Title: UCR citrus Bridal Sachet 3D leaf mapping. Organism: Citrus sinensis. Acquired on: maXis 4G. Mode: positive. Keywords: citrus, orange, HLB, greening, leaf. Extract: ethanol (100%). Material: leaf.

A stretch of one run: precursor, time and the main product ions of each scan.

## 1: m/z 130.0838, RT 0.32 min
BEGIN PEAKS
130.084 / 1.00
84.077 / 0.38
84.040 / 0.05
88.071 / 0.01
END PEAKS

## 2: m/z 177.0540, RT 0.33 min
BEGIN PEAKS
177.051 / 1.00
145.026 / 0.54
117.030 / 0.25
149.056 / 0.12
144.968 / 0.09
130.086 / 0.07
150.973 / 0.07
112.014 / 0.07
134.038 / 0.07
150.086 / 0.07
173.097 / 0.06
84.044 / 0.06
146.026 / 0.06
171.205 / 0.06
130.046 / 0.06
141.069 / 0.06
159.049 / 0.05
86.959 / 0.05
128.957 / 0.05
105.029 / 0.04
END PEAKS

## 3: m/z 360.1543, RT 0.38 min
BEGIN PEAKS
163.058 / 1.00
145.048 / 0.93
127.036 / 0.41
97.023 / 0.38
289.091 / 0.25
101.018 / 0.19
256.992 / 0.16
122.006 / 0.14
234.105 / 0.14
327.001 / 0.14
85.023 / 0.13
260.951 / 0.13
176.090 / 0.13
180.099 / 0.13
183.035 / 0.12
247.066 / 0.12
244.043 / 0.12
287.054 / 0.12
258.112 / 0.11
281.071 / 0.11
310.947 / 0.11
151.036 / 0.11
128.066 / 0.10
287.009 / 0.10
203.992 / 0.10
115.083 / 0.09
146.050 / 0.09
150.086 / 0.09
END PEAKS

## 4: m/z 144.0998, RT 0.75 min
BEGIN PEAKS
144.101 / 1.00
142.075 / 0.13
102.050 / 0.08
90.935 / 0.06
84.955 / 0.05
END PEAKS

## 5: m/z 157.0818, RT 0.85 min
BEGIN PEAKS
157.084 / 1.00
98.058 / 0.11
107.945 / 0.09
139.050 / 0.08
106.006 / 0.07
143.010 / 0.06
125.002 / 0.04
END PEAKS

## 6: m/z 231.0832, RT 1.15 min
BEGIN PEAKS
231.086 / 1.00
85.025 / 0.15
140.095 / 0.13
186.020 / 0.12
179.003 / 0.10
210.066 / 0.10
155.035 / 0.09
220.998 / 0.09
180.008 / 0.09
162.013 / 0.08
98.919 / 0.08
163.032 / 0.08
184.056 / 0.07
193.013 / 0.07
139.975 / 0.06
END PEAKS

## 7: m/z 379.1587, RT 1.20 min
BEGIN PEAKS
379.160 / 1.00
220.116 / 0.11
119.050 / 0.10
105.028 / 0.10
169.022 / 0.08
188.124 / 0.06
243.019 / 0.06
124.074 / 0.05
265.961 / 0.05
163.066 / 0.05
173.064 / 0.05
197.081 / 0.05
154.083 / 0.05
147.079 / 0.05
151.035 / 0.05
117.082 / 0.04
218.109 / 0.04
377.128 / 0.04
177.054 / 0.04
249.038 / 0.04
113.053 / 0.04
249.065 / 0.04
101.065 / 0.04
359.071 / 0.03
337.054 / 0.03
204.028 / 0.02
360.163 / 0.02
END PEAKS

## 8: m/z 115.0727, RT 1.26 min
BEGIN PEAKS
115.073 / 1.00
97.062 / 0.87
90.941 / 0.10
100.944 / 0.08
END PEAKS

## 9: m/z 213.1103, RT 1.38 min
BEGIN PEAKS
213.110 / 1.00
194.079 / 0.11
195.130 / 0.09
209.090 / 0.09
138.062 / 0.08
193.052 / 0.07
102.966 / 0.06
168.997 / 0.05
116.984 / 0.05
174.968 / 0.03
END PEAKS

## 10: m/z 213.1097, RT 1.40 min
BEGIN PEAKS
213.110 / 1.00
139.029 / 0.07
135.119 / 0.06
125.092 / 0.06
98.092 / 0.05
163.092 / 0.05
143.994 / 0.04
99.040 / 0.04
114.056 / 0.02
161.131 / 0.02
106.072 / 0.02
END PEAKS

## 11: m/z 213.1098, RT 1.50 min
BEGIN PEAKS
213.110 / 1.00
162.011 / 0.09
143.006 / 0.07
98.969 / 0.07
121.060 / 0.06
184.967 / 0.06
173.082 / 0.05
143.995 / 0.05
195.121 / 0.05
END PEAKS

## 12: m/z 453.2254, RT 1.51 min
BEGIN PEAKS
453.224 / 1.00
160.076 / 0.33
127.035 / 0.22
337.058 / 0.18
292.216 / 0.13
206.042 / 0.11
218.079 / 0.11
191.120 / 0.11
148.046 / 0.11
187.144 / 0.11
451.220 / 0.11
169.120 / 0.10
139.996 / 0.10
151.109 / 0.10
185.119 / 0.10
151.086 / 0.09
122.100 / 0.09
436.156 / 0.09
207.052 / 0.09
211.039 / 0.09
285.086 / 0.08
145.023 / 0.08
121.025 / 0.08
180.973 / 0.07
254.120 / 0.07
334.109 / 0.07
339.038 / 0.07
403.133 / 0.07
END PEAKS

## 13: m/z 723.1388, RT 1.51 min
BEGIN PEAKS
409.076 / 1.00
177.052 / 0.55
233.028 / 0.36
337.053 / 0.19
145.025 / 0.16
410.074 / 0.14
411.089 / 0.13
178.055 / 0.11
199.031 / 0.09
406.153 / 0.08
411.142 / 0.08
338.055 / 0.08
371.174 / 0.07
347.142 / 0.06
280.012 / 0.06
431.148 / 0.05
179.050 / 0.05
370.089 / 0.05
439.003 / 0.05
147.043 / 0.05
190.042 / 0.05
241.090 / 0.05
163.077 / 0.04
297.053 / 0.04
441.008 / 0.04
273.123 / 0.04
405.118 / 0.04
564.125 / 0.04
END PEAKS

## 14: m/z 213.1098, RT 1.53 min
BEGIN PEAKS
213.109 / 1.00
177.042 / 0.11
162.008 / 0.06
187.109 / 0.05
84.955 / 0.05
183.915 / 0.05
176.991 / 0.04
196.154 / 0.04
169.121 / 0.04
195.076 / 0.03
195.125 / 0.03
END PEAKS

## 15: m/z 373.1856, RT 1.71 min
BEGIN PEAKS
373.183 / 1.00
371.172 / 0.14
335.102 / 0.13
297.069 / 0.10
313.128 / 0.09
309.160 / 0.08
147.042 / 0.08
182.133 / 0.08
358.163 / 0.08
234.986 / 0.08
133.086 / 0.07
148.114 / 0.07
145.019 / 0.07
317.086 / 0.07
328.048 / 0.07
298.211 / 0.07
290.060 / 0.07
107.048 / 0.06
355.158 / 0.06
177.055 / 0.06
103.038 / 0.06
112.019 / 0.06
332.095 / 0.06
337.148 / 0.06
353.221 / 0.06
371.108 / 0.06
272.999 / 0.05
273.094 / 0.05
END PEAKS

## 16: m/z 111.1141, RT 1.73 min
BEGIN PEAKS
111.113 / 1.00
83.082 / 0.18
108.514 / 0.11
84.876 / 0.08
END PEAKS

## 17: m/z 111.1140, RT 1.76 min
BEGIN PEAKS
111.114 / 1.00
98.957 / 0.07
87.001 / 0.07
99.011 / 0.05
END PEAKS

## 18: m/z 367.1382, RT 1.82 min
BEGIN PEAKS
367.139 / 1.00
263.125 / 0.47
305.136 / 0.12
147.046 / 0.12
177.061 / 0.08
365.127 / 0.07
145.047 / 0.06
271.132 / 0.06
279.087 / 0.05
272.096 / 0.05
172.033 / 0.05
348.280 / 0.04
101.073 / 0.04
292.984 / 0.04
169.117 / 0.04
148.970 / 0.04
334.047 / 0.04
180.136 / 0.04
201.130 / 0.04
125.099 / 0.03
168.061 / 0.03
175.040 / 0.03
222.036 / 0.03
266.044 / 0.03
203.082 / 0.03
207.096 / 0.03
223.133 / 0.03
325.067 / 0.03
END PEAKS

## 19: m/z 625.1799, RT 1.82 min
BEGIN PEAKS
303.051 / 1.00
607.162 / 0.96
625.182 / 0.73
367.080 / 0.56
608.167 / 0.45
487.121 / 0.43
589.153 / 0.43
409.090 / 0.43
622.030 / 0.43
379.082 / 0.37
505.123 / 0.35
343.084 / 0.34
355.082 / 0.33
385.099 / 0.32
451.097 / 0.27
371.089 / 0.25
433.094 / 0.24
85.023 / 0.22
177.055 / 0.21
319.084 / 0.20
452.098 / 0.20
325.070 / 0.20
571.151 / 0.20
355.046 / 0.19
328.105 / 0.18
390.080 / 0.18
455.995 / 0.18
553.123 / 0.17
END PEAKS

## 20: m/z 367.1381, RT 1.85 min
BEGIN PEAKS
263.126 / 1.00
147.043 / 0.30
151.112 / 0.29
305.112 / 0.20
365.158 / 0.18
177.052 / 0.17
201.123 / 0.17
231.059 / 0.16
209.111 / 0.16
274.059 / 0.16
85.056 / 0.15
81.067 / 0.15
126.986 / 0.15
347.173 / 0.14
105.016 / 0.14
244.085 / 0.14
187.107 / 0.13
123.114 / 0.13
169.120 / 0.13
213.040 / 0.13
214.895 / 0.13
248.096 / 0.13
168.064 / 0.12
364.225 / 0.12
105.065 / 0.12
187.136 / 0.12
241.092 / 0.12
124.120 / 0.11
END PEAKS

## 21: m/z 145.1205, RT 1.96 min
BEGIN PEAKS
109.098 / 1.00
127.108 / 0.97
85.025 / 0.07
109.064 / 0.06
83.081 / 0.05
122.016 / 0.02
END PEAKS

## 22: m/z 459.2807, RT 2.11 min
BEGIN PEAKS
133.083 / 1.00
459.285 / 0.95
415.197 / 0.67
89.054 / 0.66
177.109 / 0.54
457.242 / 0.42
221.138 / 0.37
373.184 / 0.27
457.178 / 0.25
416.212 / 0.24
105.016 / 0.21
265.150 / 0.20
353.217 / 0.20
371.178 / 0.20
208.066 / 0.18
175.092 / 0.18
443.257 / 0.17
191.115 / 0.17
355.068 / 0.17
175.074 / 0.16
260.156 / 0.16
324.024 / 0.16
127.029 / 0.16
173.151 / 0.16
189.048 / 0.15
195.135 / 0.15
86.025 / 0.15
134.090 / 0.15
END PEAKS

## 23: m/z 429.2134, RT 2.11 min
BEGIN PEAKS
429.208 / 1.00
193.129 / 0.12
285.174 / 0.12
302.217 / 0.10
271.182 / 0.09
230.107 / 0.08
253.121 / 0.08
427.188 / 0.08
340.067 / 0.08
249.079 / 0.08
225.126 / 0.07
91.049 / 0.07
186.088 / 0.07
203.112 / 0.07
299.180 / 0.07
309.127 / 0.07
313.073 / 0.07
351.290 / 0.07
143.072 / 0.07
165.093 / 0.07
172.071 / 0.07
188.147 / 0.07
290.124 / 0.07
427.100 / 0.07
287.092 / 0.07
105.012 / 0.06
177.120 / 0.06
184.985 / 0.06
END PEAKS

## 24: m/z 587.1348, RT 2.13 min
BEGIN PEAKS
587.143 / 1.00
455.093 / 0.37
467.100 / 0.21
585.130 / 0.21
437.090 / 0.19
584.143 / 0.18
89.054 / 0.16
433.111 / 0.16
518.609 / 0.15
438.067 / 0.15
140.069 / 0.14
584.231 / 0.14
111.112 / 0.13
195.133 / 0.13
584.267 / 0.13
413.040 / 0.13
569.108 / 0.13
135.081 / 0.13
349.149 / 0.13
165.019 / 0.12
249.109 / 0.12
307.020 / 0.12
335.048 / 0.12
408.131 / 0.12
93.067 / 0.12
369.035 / 0.12
584.659 / 0.12
585.306 / 0.11
END PEAKS

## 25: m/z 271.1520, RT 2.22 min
BEGIN PEAKS
271.153 / 1.00
229.077 / 0.11
247.085 / 0.08
251.093 / 0.05
228.027 / 0.05
183.071 / 0.05
233.108 / 0.04
235.109 / 0.04
213.097 / 0.03
259.061 / 0.03
107.087 / 0.03
117.068 / 0.03
220.099 / 0.02
236.144 / 0.02
255.138 / 0.02
185.057 / 0.02
155.004 / 0.02
253.077 / 0.02
247.056 / 0.01
END PEAKS

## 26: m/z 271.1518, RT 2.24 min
BEGIN PEAKS
271.152 / 1.00
247.082 / 0.06
247.106 / 0.05
215.074 / 0.04
253.214 / 0.04
243.086 / 0.04
252.096 / 0.03
81.065 / 0.03
239.113 / 0.03
258.066 / 0.03
237.026 / 0.03
243.016 / 0.03
132.954 / 0.02
194.997 / 0.02
219.061 / 0.02
95.083 / 0.02
134.993 / 0.02
220.950 / 0.02
248.095 / 0.02
172.975 / 0.02
END PEAKS

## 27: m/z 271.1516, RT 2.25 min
BEGIN PEAKS
271.151 / 1.00
247.085 / 0.03
158.998 / 0.03
163.030 / 0.03
252.095 / 0.02
130.061 / 0.02
169.052 / 0.02
149.095 / 0.02
163.061 / 0.02
248.087 / 0.02
258.107 / 0.02
228.107 / 0.02
261.099 / 0.02
150.082 / 0.02
151.064 / 0.02
158.072 / 0.01
195.087 / 0.01
145.013 / 0.01
262.098 / 0.01
221.000 / 0.01
END PEAKS

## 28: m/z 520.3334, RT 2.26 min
BEGIN PEAKS
503.309 / 1.00
520.338 / 0.73
89.056 / 0.39
177.112 / 0.24
504.309 / 0.20
133.082 / 0.17
207.065 / 0.10
177.055 / 0.09
309.191 / 0.08
481.217 / 0.06
221.135 / 0.05
245.132 / 0.04
371.227 / 0.04
433.110 / 0.04
147.096 / 0.04
202.988 / 0.03
505.313 / 0.03
279.155 / 0.03
353.218 / 0.03
501.070 / 0.03
320.123 / 0.03
375.030 / 0.03
518.228 / 0.03
486.149 / 0.03
107.083 / 0.03
190.126 / 0.03
215.120 / 0.03
257.005 / 0.03
END PEAKS

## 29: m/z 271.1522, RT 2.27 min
BEGIN PEAKS
271.152 / 1.00
237.040 / 0.02
131.085 / 0.02
249.120 / 0.02
201.105 / 0.02
159.100 / 0.01
269.140 / 0.01
255.127 / 0.01
187.091 / 0.01
195.026 / 0.01
161.064 / 0.01
248.085 / 0.01
247.086 / 0.01
233.068 / 0.01
END PEAKS

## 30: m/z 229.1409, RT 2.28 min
BEGIN PEAKS
229.141 / 1.00
186.950 / 0.10
162.004 / 0.09
105.068 / 0.07
85.025 / 0.05
END PEAKS

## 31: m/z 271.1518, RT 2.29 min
BEGIN PEAKS
271.152 / 1.00
247.089 / 0.04
143.010 / 0.02
164.069 / 0.02
261.096 / 0.02
232.985 / 0.01
119.091 / 0.01
212.087 / 0.01
221.041 / 0.01
219.148 / 0.01
150.080 / 0.01
158.993 / 0.01
173.009 / 0.01
251.061 / 0.01
252.092 / 0.01
127.029 / 0.01
265.096 / 0.01
213.090 / 0.01
252.194 / 0.01
181.043 / 0.01
268.793 / 0.01
178.981 / 0.01
229.021 / 0.01
268.155 / 0.01
110.026 / 0.01
245.089 / 0.01
151.031 / 0.01
211.094 / 0.01
END PEAKS

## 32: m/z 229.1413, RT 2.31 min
BEGIN PEAKS
229.139 / 1.00
149.096 / 0.14
100.079 / 0.10
115.072 / 0.10
174.051 / 0.09
132.969 / 0.09
149.010 / 0.09
131.975 / 0.08
205.972 / 0.08
146.962 / 0.05
END PEAKS

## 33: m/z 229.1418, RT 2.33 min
BEGIN PEAKS
229.141 / 1.00
97.024 / 0.13
193.121 / 0.12
156.065 / 0.12
181.953 / 0.12
200.071 / 0.10
141.952 / 0.09
135.944 / 0.08
85.024 / 0.08
145.035 / 0.08
211.114 / 0.07
121.066 / 0.07
135.115 / 0.07
212.140 / 0.07
213.988 / 0.06
181.084 / 0.06
134.993 / 0.06
109.007 / 0.05
145.098 / 0.04
END PEAKS

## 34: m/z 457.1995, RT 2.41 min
BEGIN PEAKS
457.202 / 1.00
160.074 / 0.49
148.074 / 0.19
192.123 / 0.15
289.060 / 0.15
191.117 / 0.15
192.144 / 0.14
127.028 / 0.13
267.081 / 0.13
209.156 / 0.13
375.156 / 0.12
339.120 / 0.12
145.101 / 0.12
413.185 / 0.12
193.057 / 0.11
147.098 / 0.11
383.121 / 0.11
393.024 / 0.11
455.169 / 0.11
278.191 / 0.11
89.056 / 0.10
190.084 / 0.10
79.048 / 0.10
124.072 / 0.10
149.061 / 0.10
323.128 / 0.09
161.099 / 0.09
285.060 / 0.09
END PEAKS

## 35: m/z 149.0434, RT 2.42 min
BEGIN PEAKS
133.012 / 1.00
149.046 / 0.79
137.985 / 0.18
91.055 / 0.14
END PEAKS

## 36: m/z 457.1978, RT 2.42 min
BEGIN PEAKS
457.192 / 1.00
193.047 / 0.22
208.956 / 0.21
455.222 / 0.20
267.012 / 0.19
303.047 / 0.19
173.126 / 0.18
455.158 / 0.18
160.082 / 0.17
81.071 / 0.16
427.165 / 0.16
263.059 / 0.15
443.265 / 0.15
109.062 / 0.14
83.050 / 0.14
145.960 / 0.13
171.140 / 0.13
388.126 / 0.13
103.067 / 0.12
149.062 / 0.12
106.061 / 0.12
190.122 / 0.12
279.153 / 0.12
443.304 / 0.11
191.144 / 0.11
221.179 / 0.11
351.011 / 0.11
289.057 / 0.11
END PEAKS

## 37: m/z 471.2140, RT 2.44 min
BEGIN PEAKS
471.213 / 1.00
160.075 / 0.24
469.216 / 0.16
231.049 / 0.15
449.103 / 0.14
377.051 / 0.14
103.071 / 0.14
145.048 / 0.13
223.137 / 0.13
85.025 / 0.12
149.066 / 0.12
199.033 / 0.12
385.197 / 0.12
147.031 / 0.11
207.134 / 0.11
177.110 / 0.11
198.037 / 0.11
97.024 / 0.10
385.144 / 0.10
335.057 / 0.10
118.016 / 0.09
158.033 / 0.09
186.136 / 0.09
305.157 / 0.09
364.175 / 0.09
458.164 / 0.09
99.075 / 0.09
363.137 / 0.09
END PEAKS

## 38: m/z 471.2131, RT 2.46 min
BEGIN PEAKS
471.218 / 1.00
160.079 / 0.37
449.099 / 0.18
127.034 / 0.17
469.201 / 0.15
207.136 / 0.13
97.061 / 0.12
310.139 / 0.10
153.033 / 0.09
271.054 / 0.09
315.150 / 0.09
127.112 / 0.09
367.171 / 0.09
205.137 / 0.09
253.167 / 0.09
451.197 / 0.09
113.005 / 0.08
294.055 / 0.08
138.060 / 0.08
261.106 / 0.08
163.111 / 0.08
229.160 / 0.08
231.054 / 0.08
281.190 / 0.08
176.043 / 0.08
261.064 / 0.08
85.026 / 0.07
109.026 / 0.07
END PEAKS

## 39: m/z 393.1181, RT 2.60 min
BEGIN PEAKS
393.119 / 1.00
352.154 / 0.14
177.001 / 0.12
109.026 / 0.11
220.032 / 0.10
291.079 / 0.09
349.141 / 0.08
143.067 / 0.07
268.035 / 0.07
227.022 / 0.07
247.132 / 0.07
351.179 / 0.07
351.147 / 0.06
375.106 / 0.06
154.040 / 0.06
317.119 / 0.06
127.037 / 0.05
253.187 / 0.05
95.082 / 0.05
131.000 / 0.05
186.968 / 0.05
187.101 / 0.05
204.072 / 0.05
293.107 / 0.05
98.969 / 0.04
108.074 / 0.04
201.110 / 0.04
110.965 / 0.04
END PEAKS

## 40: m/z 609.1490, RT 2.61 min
BEGIN PEAKS
303.087 / 1.00
177.053 / 0.27
153.018 / 0.25
303.055 / 0.25
465.141 / 0.21
449.146 / 0.16
317.064 / 0.16
127.036 / 0.15
301.072 / 0.14
85.022 / 0.14
129.050 / 0.13
343.085 / 0.11
105.066 / 0.10
304.098 / 0.09
445.116 / 0.09
163.076 / 0.09
343.066 / 0.08
431.131 / 0.08
145.061 / 0.07
147.066 / 0.07
607.245 / 0.07
220.103 / 0.07
233.152 / 0.07
380.100 / 0.07
305.092 / 0.07
205.069 / 0.07
345.099 / 0.07
314.079 / 0.06
END PEAKS

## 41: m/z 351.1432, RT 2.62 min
BEGIN PEAKS
351.144 / 1.00
247.133 / 0.93
126.998 / 0.34
271.061 / 0.20
265.144 / 0.17
109.029 / 0.12
327.072 / 0.08
203.022 / 0.07
341.067 / 0.07
309.067 / 0.06
248.143 / 0.06
349.208 / 0.05
129.042 / 0.05
197.134 / 0.05
127.038 / 0.04
207.058 / 0.04
209.096 / 0.04
273.931 / 0.04
229.111 / 0.04
231.051 / 0.04
161.010 / 0.04
319.178 / 0.04
123.079 / 0.04
249.011 / 0.04
131.047 / 0.04
335.053 / 0.04
151.058 / 0.03
162.055 / 0.03
END PEAKS

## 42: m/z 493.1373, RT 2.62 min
BEGIN PEAKS
493.132 / 1.00
177.052 / 0.68
127.038 / 0.50
328.155 / 0.39
343.079 / 0.39
373.093 / 0.38
133.098 / 0.38
178.054 / 0.33
331.088 / 0.32
207.137 / 0.31
490.222 / 0.24
173.132 / 0.22
231.046 / 0.21
491.235 / 0.20
311.152 / 0.20
158.080 / 0.19
374.082 / 0.19
209.157 / 0.17
341.066 / 0.17
490.187 / 0.17
145.028 / 0.16
227.162 / 0.16
453.215 / 0.16
161.014 / 0.15
475.129 / 0.15
109.023 / 0.15
367.117 / 0.14
121.099 / 0.13
END PEAKS

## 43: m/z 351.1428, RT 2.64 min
BEGIN PEAKS
247.132 / 1.00
351.144 / 0.66
341.072 / 0.42
271.062 / 0.30
265.138 / 0.20
271.023 / 0.15
126.996 / 0.14
211.047 / 0.11
229.088 / 0.10
171.035 / 0.10
89.063 / 0.09
122.046 / 0.09
308.050 / 0.09
109.099 / 0.08
131.041 / 0.07
105.065 / 0.07
117.090 / 0.07
159.003 / 0.07
195.013 / 0.07
283.116 / 0.07
318.066 / 0.07
266.139 / 0.06
93.066 / 0.06
344.128 / 0.06
347.037 / 0.06
144.958 / 0.06
199.094 / 0.06
166.086 / 0.06
END PEAKS

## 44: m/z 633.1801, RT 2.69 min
BEGIN PEAKS
633.184 / 1.00
476.116 / 0.21
303.087 / 0.13
630.673 / 0.12
630.172 / 0.09
377.055 / 0.08
477.125 / 0.06
631.180 / 0.06
331.101 / 0.05
395.060 / 0.05
304.088 / 0.05
177.051 / 0.05
378.055 / 0.04
305.097 / 0.03
631.680 / 0.03
359.045 / 0.02
485.118 / 0.02
285.077 / 0.02
305.068 / 0.02
631.130 / 0.02
325.069 / 0.02
503.095 / 0.02
613.209 / 0.02
331.043 / 0.02
345.098 / 0.02
219.017 / 0.02
400.060 / 0.02
469.168 / 0.02
END PEAKS

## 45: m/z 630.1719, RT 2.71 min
BEGIN PEAKS
303.087 / 1.00
476.118 / 0.18
304.094 / 0.18
465.140 / 0.16
449.147 / 0.15
147.063 / 0.13
153.016 / 0.12
630.174 / 0.10
177.058 / 0.09
627.357 / 0.08
611.202 / 0.06
359.044 / 0.06
395.064 / 0.06
345.099 / 0.06
628.356 / 0.06
129.052 / 0.06
85.025 / 0.05
331.102 / 0.05
466.148 / 0.05
261.053 / 0.04
477.115 / 0.04
413.123 / 0.04
377.058 / 0.04
325.072 / 0.03
137.058 / 0.03
487.120 / 0.03
301.073 / 0.03
195.027 / 0.03
END PEAKS

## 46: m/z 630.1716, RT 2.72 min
BEGIN PEAKS
303.087 / 1.00
449.149 / 0.41
476.118 / 0.36
465.142 / 0.31
153.017 / 0.19
304.089 / 0.19
627.354 / 0.18
630.172 / 0.16
147.063 / 0.16
431.136 / 0.12
345.097 / 0.11
85.024 / 0.10
129.053 / 0.10
466.142 / 0.09
611.202 / 0.07
177.055 / 0.07
477.118 / 0.07
450.147 / 0.07
301.074 / 0.06
395.068 / 0.06
305.097 / 0.06
475.110 / 0.05
195.030 / 0.05
413.123 / 0.04
263.053 / 0.04
628.364 / 0.04
451.151 / 0.04
178.059 / 0.04
END PEAKS

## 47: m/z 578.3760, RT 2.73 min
BEGIN PEAKS
578.379 / 1.00
271.061 / 0.74
433.115 / 0.39
561.346 / 0.35
272.066 / 0.29
206.045 / 0.20
147.099 / 0.15
559.145 / 0.14
89.057 / 0.13
562.373 / 0.13
422.104 / 0.13
319.128 / 0.12
413.120 / 0.12
433.164 / 0.12
541.156 / 0.12
160.072 / 0.11
177.053 / 0.11
191.104 / 0.11
234.983 / 0.11
191.132 / 0.11
210.026 / 0.10
223.093 / 0.10
445.225 / 0.10
167.105 / 0.10
427.148 / 0.10
128.040 / 0.09
195.080 / 0.09
403.182 / 0.09
END PEAKS

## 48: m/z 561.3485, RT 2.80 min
BEGIN PEAKS
561.352 / 1.00
177.054 / 0.83
147.100 / 0.67
103.074 / 0.66
89.054 / 0.51
221.133 / 0.32
133.079 / 0.27
297.239 / 0.25
222.146 / 0.24
137.094 / 0.23
407.118 / 0.21
559.240 / 0.21
283.181 / 0.20
393.045 / 0.20
177.114 / 0.19
215.103 / 0.19
191.130 / 0.18
178.112 / 0.18
558.329 / 0.17
463.124 / 0.17
175.098 / 0.16
121.027 / 0.16
297.057 / 0.16
357.129 / 0.16
393.113 / 0.16
195.067 / 0.15
219.056 / 0.15
145.104 / 0.15
END PEAKS

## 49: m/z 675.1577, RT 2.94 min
BEGIN PEAKS
675.158 / 1.00
349.127 / 0.37
329.084 / 0.29
353.033 / 0.24
672.387 / 0.24
347.073 / 0.21
673.381 / 0.14
673.299 / 0.13
350.135 / 0.12
671.384 / 0.11
421.034 / 0.09
207.067 / 0.08
245.113 / 0.07
351.669 / 0.07
483.163 / 0.07
239.114 / 0.06
125.097 / 0.06
147.046 / 0.06
267.079 / 0.06
127.041 / 0.06
97.022 / 0.05
480.179 / 0.05
179.074 / 0.05
357.200 / 0.05
614.158 / 0.05
121.098 / 0.05
571.084 / 0.05
613.167 / 0.05
END PEAKS

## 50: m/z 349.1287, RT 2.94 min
BEGIN PEAKS
349.127 / 1.00
245.121 / 0.48
347.093 / 0.17
80.061 / 0.17
227.124 / 0.16
257.157 / 0.16
182.084 / 0.15
333.059 / 0.15
177.107 / 0.14
164.070 / 0.13
96.077 / 0.13
126.998 / 0.13
332.058 / 0.13
308.123 / 0.12
347.175 / 0.12
290.042 / 0.12
333.152 / 0.11
304.043 / 0.11
207.058 / 0.10
336.116 / 0.10
168.103 / 0.09
246.112 / 0.09
136.068 / 0.09
89.056 / 0.08
260.110 / 0.08
316.023 / 0.08
325.124 / 0.08
346.852 / 0.08
END PEAKS

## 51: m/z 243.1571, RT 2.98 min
BEGIN PEAKS
243.156 / 1.00
146.981 / 0.13
207.138 / 0.07
129.050 / 0.06
200.941 / 0.05
END PEAKS
